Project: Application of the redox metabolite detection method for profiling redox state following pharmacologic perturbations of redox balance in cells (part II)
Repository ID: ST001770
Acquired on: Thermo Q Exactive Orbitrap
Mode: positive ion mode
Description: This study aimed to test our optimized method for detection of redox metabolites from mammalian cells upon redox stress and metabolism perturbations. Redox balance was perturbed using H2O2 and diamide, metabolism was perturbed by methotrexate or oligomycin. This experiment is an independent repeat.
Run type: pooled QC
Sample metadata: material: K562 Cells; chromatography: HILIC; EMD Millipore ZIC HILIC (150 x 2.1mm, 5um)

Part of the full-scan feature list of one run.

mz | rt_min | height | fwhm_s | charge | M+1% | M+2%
316.187 | 7.91 | 1.4e5 | 20 | - | - | -
163.060 | 7.91 | 1.2e5 | 11 | - | - | -
100.112 | 7.91 | 1.0e5 | 71 | - | - | -
143.081 | 7.91 | 1.0e5 | 11 | - | - | -
226.025 | 7.91 | 9.3e4 | 22 | - | - | -
212.084 | 7.91 | 9.0e4 | 9 | - | - | -
146.159 | 7.91 | 8.2e4 | 17 | - | - | -
212.087 | 7.91 | 7.7e4 | 11 | - | - | -
624.170 | 7.91 | 7.5e4 | 13 | - | - | -
215.223 | 7.91 | 7.4e4 | 26 | - | - | -
186.076 | 7.91 | 7.1e4 | 11 | - | - | -
762.589 | 7.91 | 7.0e4 | 13 | - | - | -
307.026 | 7.91 | 6.5e4 | 11 | - | - | -
230.114 | 7.91 | 5.7e4 | 9 | - | - | -
284.135 | 7.91 | 5.7e4 | 13 | - | - | -
378.022 | 7.91 | 5.1e4 | 17 | - | - | -
202.082 | 7.94 | 1.1e6 | 15 | - | - | -
376.026 | 7.94 | 5.7e5 | 37 | - | - | -
249.108 | 7.94 | 4.7e5 | 11 | - | - | -
130.086 | 7.94 | 2.1e5 | 15 | - | - | -
405.189 | 7.94 | 1.8e5 | 17 | - | - | -
414.140 | 7.94 | 1.5e5 | 15 | - | - | -
203.063 | 7.94 | 1.1e5 | 9 | - | - | -
328.105 | 7.94 | 1.1e5 | 11 | - | - | -
256.081 | 7.94 | 1.0e5 | 15 | - | - | -
389.214 | 7.94 | 9.9e4 | 11 | - | - | -
399.080 | 7.94 | 9.8e4 | 15 | - | - | -
372.065 | 7.94 | 9.1e4 | 24 | - | - | -
440.205 | 7.94 | 9.0e4 | 30 | - | - | -
222.097 | 7.94 | 9.0e4 | 17 | - | - | -
150.058 | 7.94 | 8.9e4 | 43 | - | - | -
374.062 | 7.94 | 8.8e4 | 46 | - | - | -
189.123 | 7.94 | 8.5e4 | 13 | - | - | -
626.741 | 7.94 | 7.5e4 | 9 | - | - | -
150.112 | 7.94 | 6.8e4 | 30 | - | - | -
111.055 | 7.94 | 6.4e4 | 28 | - | - | -
84.081 | 7.94 | 6.4e4 | 13 | - | - | -
83.060 | 7.94 | 6.4e4 | 17 | - | - | -
149.100 | 7.94 | 5.5e4 | 13 | - | - | -
664.459 | 7.94 | 5.1e4 | 11 | - | - | -
231.058 | 7.94 | 4.9e4 | 9 | - | - | -
284.098 | 7.94 | 4.9e4 | 9 | - | - | -
244.129 | 7.98 | 7.7e5 | 15 | 1 | 13 | -
149.027 | 7.98 | 7.0e5 | 13 | - | - | -
314.084 | 7.98 | 5.8e5 | 15 | - | - | -
274.092 | 7.98 | 4.7e5 | 15 | - | - | -
181.008 | 7.98 | 1.2e5 | 15 | - | - | -
130.142 | 7.98 | 1.2e5 | 26 | - | - | -
105.074 | 7.98 | 1.1e5 | 11 | - | - | -
355.233 | 7.98 | 8.3e4 | 11 | - | - | -
246.108 | 7.98 | 8.2e4 | 11 | - | - | -
401.113 | 7.98 | 7.9e4 | 24 | - | - | -
125.036 | 7.98 | 6.9e4 | 17 | - | - | -
333.030 | 7.98 | 6.6e4 | 9 | - | - | -
248.124 | 7.98 | 5.8e4 | 13 | - | - | -
120.081 | 7.98 | 5.7e4 | 13 | - | - | -
287.135 | 7.98 | 5.6e4 | 9 | - | - | -
74.024 | 7.98 | 5.2e4 | 11 | - | - | -
204.009 | 8.01 | 2.6e5 | 11 | - | - | -
210.017 | 8.01 | 1.3e5 | 9 | - | - | -
288.166 | 8.01 | 1.1e5 | 13 | - | - | -
172.067 | 8.01 | 1.0e5 | 13 | - | - | -
471.292 | 8.01 | 8.5e4 | 11 | - | - | -
330.058 | 8.01 | 7.8e4 | 9 | - | - | -
438.378 | 8.01 | 5.8e4 | 20 | - | - | -
337.160 | 8.05 | 7.1e4 | 11 | - | - | -
209.003 | 8.09 | 2.8e5 | 11 | - | - | -
236.149 | 8.09 | 2.5e5 | 17 | - | - | -
377.030 | 8.09 | 1.4e5 | 20 | - | - | -
225.048 | 8.09 | 1.2e5 | 13 | - | - | -
193.053 | 8.09 | 6.6e4 | 17 | - | - | -
488.358 | 8.09 | 6.1e4 | 15 | - | - | -
620.435 | 8.09 | 6.0e4 | 28 | - | - | -
247.128 | 8.12 | 6.8e5 | 17 | 1 | 12 | -
224.113 | 8.12 | 2.2e5 | 15 | - | - | -
203.066 | 8.12 | 1.8e5 | 13 | - | - | -
203.183 | 8.12 | 1.1e5 | 26 | - | - | -
226.082 | 8.12 | 1.0e5 | 28 | - | - | -
243.108 | 8.12 | 1.0e5 | 22 | - | - | -
100.076 | 8.12 | 1.0e5 | 13 | - | - | -
101.107 | 8.12 | 9.2e4 | 24 | - | - | -
464.373 | 8.12 | 9.0e4 | 54 | - | - | -
285.200 | 8.12 | 8.8e4 | 13 | - | - | -
399.144 | 8.12 | 8.7e4 | 28 | - | - | -
166.107 | 8.12 | 7.9e4 | 30 | - | - | -
170.129 | 8.12 | 6.5e4 | 22 | - | - | -
185.056 | 8.12 | 6.5e4 | 9 | - | - | -
407.021 | 8.12 | 6.4e4 | 11 | - | - | -
151.112 | 8.12 | 6.1e4 | 13 | - | - | -
436.341 | 8.12 | 5.6e4 | 11 | - | - | -
154.134 | 8.12 | 5.3e4 | 26 | - | - | -
157.133 | 8.12 | 5.1e4 | 17 | - | - | -
261.108 | 8.12 | 4.9e4 | 9 | - | - | -
344.090 | 8.16 | 1.1e6 | 13 | 1 | 14 | -
339.263 | 8.16 | 8.1e5 | 69 | 1 | 22 | -
152.047 | 8.16 | 7.4e5 | 229 | - | - | -
279.118 | 8.16 | 5.6e5 | 15 | 1 | 14 | -
361.207 | 8.16 | 3.5e5 | 13 | - | - | -
231.145 | 8.16 | 2.4e5 | 15 | - | - | -
207.086 | 8.16 | 2.2e5 | 13 | - | - | -
276.144 | 8.16 | 1.7e5 | 11 | - | - | -
117.066 | 8.16 | 1.6e5 | 13 | - | - | -
406.131 | 8.16 | 1.6e5 | 30 | - | - | -
213.015 | 8.16 | 1.2e5 | 11 | - | - | -
242.123 | 8.16 | 1.1e5 | 13 | - | - | -
270.154 | 8.16 | 1.0e5 | 11 | - | - | -
283.139 | 8.16 | 8.6e4 | 13 | - | - | -
221.113 | 8.16 | 8.3e4 | 11 | - | - | -
375.223 | 8.16 | 8.1e4 | 13 | - | - | -
399.250 | 8.16 | 7.4e4 | 43 | - | - | -
291.021 | 8.16 | 7.3e4 | 9 | - | - | -
251.185 | 8.16 | 6.5e4 | 26 | - | - | -
116.107 | 8.16 | 6.2e4 | 22 | - | - | -
419.224 | 8.16 | 6.2e4 | 9 | - | - | -
220.133 | 8.16 | 6.0e4 | 20 | - | - | -
159.149 | 8.16 | 5.9e4 | 17 | - | - | -
90.091 | 8.16 | 5.7e4 | 9 | - | - | -
101.060 | 8.16 | 5.5e4 | 13 | - | - | -
204.086 | 8.20 | 4.1e5 | 13 | - | - | -
245.113 | 8.20 | 1.9e5 | 30 | - | - | -
150.076 | 8.20 | 1.2e5 | 13 | - | - | -
205.060 | 8.20 | 1.0e5 | 11 | - | - | -
545.048 | 8.20 | 7.9e4 | 9 | - | - | -
444.244 | 8.20 | 7.7e4 | 13 | - | - | -
206.102 | 8.20 | 6.5e4 | 11 | - | - | -
127.050 | 8.20 | 6.5e4 | 13 | - | - | -
269.039 | 8.23 | 9.2e5 | 13 | - | - | -
259.092 | 8.23 | 8.5e5 | 15 | - | - | -
203.102 | 8.23 | 7.9e5 | 17 | - | - | -
120.011 | 8.23 | 3.5e5 | 9 | - | - | -
227.102 | 8.23 | 2.8e5 | 30 | - | - | -
398.008 | 8.23 | 2.7e5 | 37 | - | - | -
260.123 | 8.23 | 2.0e5 | 17 | - | - | -
395.133 | 8.23 | 1.8e5 | 15 | - | - | -
565.054 | 8.23 | 1.6e5 | 9 | - | - | -
448.363 | 8.23 | 1.5e5 | 28 | - | - | -
186.076 | 8.23 | 1.1e5 | 11 | - | - | -
365.050 | 8.23 | 1.1e5 | 9 | - | - | -
694.022 | 8.23 | 7.6e4 | 9 | - | - | -
304.248 | 8.23 | 5.9e4 | 19 | - | - | -
282.221 | 8.23 | 5.8e4 | 17 | - | - | -
254.069 | 8.27 | 7.5e5 | 19 | 1 | 9 | -
358.957 | 8.27 | 2.6e5 | 19 | - | - | -
322.997 | 8.27 | 1.7e5 | 13 | - | - | -
256.092 | 8.27 | 1.2e5 | 13 | - | - | -
248.061 | 8.27 | 8.7e4 | 11 | - | - | -
428.123 | 8.27 | 8.7e4 | 13 | - | - | -
537.166 | 8.27 | 7.8e4 | 35 | - | - | -
396.982 | 8.27 | 6.8e4 | 9 | - | - | -
345.187 | 8.27 | 6.6e4 | 11 | - | - | -
374.155 | 8.27 | 6.4e4 | 11 | - | - | -
265.179 | 8.27 | 6.0e4 | 11 | - | - | -
272.999 | 8.30 | 6.6e5 | 17 | - | - | -
229.957 | 8.30 | 6.4e5 | 17 | - | - | -
90.055 | 8.30 | 5.0e5 | 15 | - | - | -
641.008 | 8.30 | 3.2e5 | 13 | 1 | 26 | -
262.128 | 8.30 | 3.2e5 | 13 | - | - | -
211.947 | 8.30 | 3.2e5 | 17 | - | - | -
70.777 | 8.30 | 3.0e5 | 13 | - | - | -
70.776 | 8.30 | 2.1e5 | 13 | - | - | -
332.075 | 8.30 | 1.5e5 | 13 | - | - | -
183.965 | 8.30 | 1.2e5 | 11 | - | - | -
531.051 | 8.30 | 1.1e5 | 9 | - | - | -
79.750 | 8.30 | 9.4e4 | 13 | - | - | -
126.055 | 8.30 | 8.7e4 | 35 | - | - | -
532.384 | 8.30 | 6.6e4 | 15 | - | - | -
217.082 | 8.30 | 6.0e4 | 13 | - | - | -
106.086 | 8.34 | 2.6e5 | 17 | - | - | -
344.993 | 8.34 | 2.3e5 | 19 | - | - | -
260.160 | 8.34 | 2.1e5 | 13 | - | - | -
185.967 | 8.34 | 1.9e5 | 13 | - | - | -
428.275 | 8.34 | 1.3e5 | 67 | - | - | -
301.978 | 8.34 | 1.2e5 | 13 | - | - | -
120.056 | 8.34 | 9.3e4 | 9 | - | - | -
319.035 | 8.34 | 9.2e4 | 11 | - | - | -
305.001 | 8.34 | 7.8e4 | 11 | - | - | -
282.118 | 8.37 | 9.6e5 | 15 | 1 | 16 | -
264.107 | 8.37 | 3.8e5 | 13 | - | - | -
552.075 | 8.37 | 3.7e5 | 19 | - | - | -
474.255 | 8.37 | 2.6e5 | 15 | - | - | -
235.092 | 8.37 | 1.9e5 | 17 | - | - | -
510.048 | 8.37 | 1.5e5 | 11 | - | - | -
303.118 | 8.37 | 1.4e5 | 11 | - | - | -
166.086 | 8.37 | 1.3e5 | 15 | - | - | -
330.128 | 8.37 | 1.2e5 | 15 | - | - | -
526.043 | 8.37 | 1.1e5 | 13 | - | - | -
178.123 | 8.37 | 9.2e4 | 37 | - | - | -
174.087 | 8.41 | 1.1e6 | 13 | - | - | -
284.196 | 8.41 | 6.0e5 | 69 | 1 | 18 | -
702.947 | 8.41 | 3.5e5 | 24 | 1 | 27 | -
129.066 | 8.41 | 1.9e5 | 13 | - | - | -
221.042 | 8.41 | 1.5e5 | 22 | - | - | -
146.081 | 8.45 | 1.1e6 | 15 | - | - | -
187.107 | 8.45 | 1.1e6 | 13 | - | - | -
228.144 | 8.45 | 1.0e6 | 11 | - | - | -
322.106 | 8.45 | 9.3e5 | 13 | - | - | -
255.118 | 8.45 | 8.9e5 | 11 | - | - | -
238.092 | 8.45 | 8.1e5 | 13 | - | - | -
286.139 | 8.45 | 8.0e5 | 21 | - | - | -
241.129 | 8.45 | 5.3e5 | 19 | - | - | -
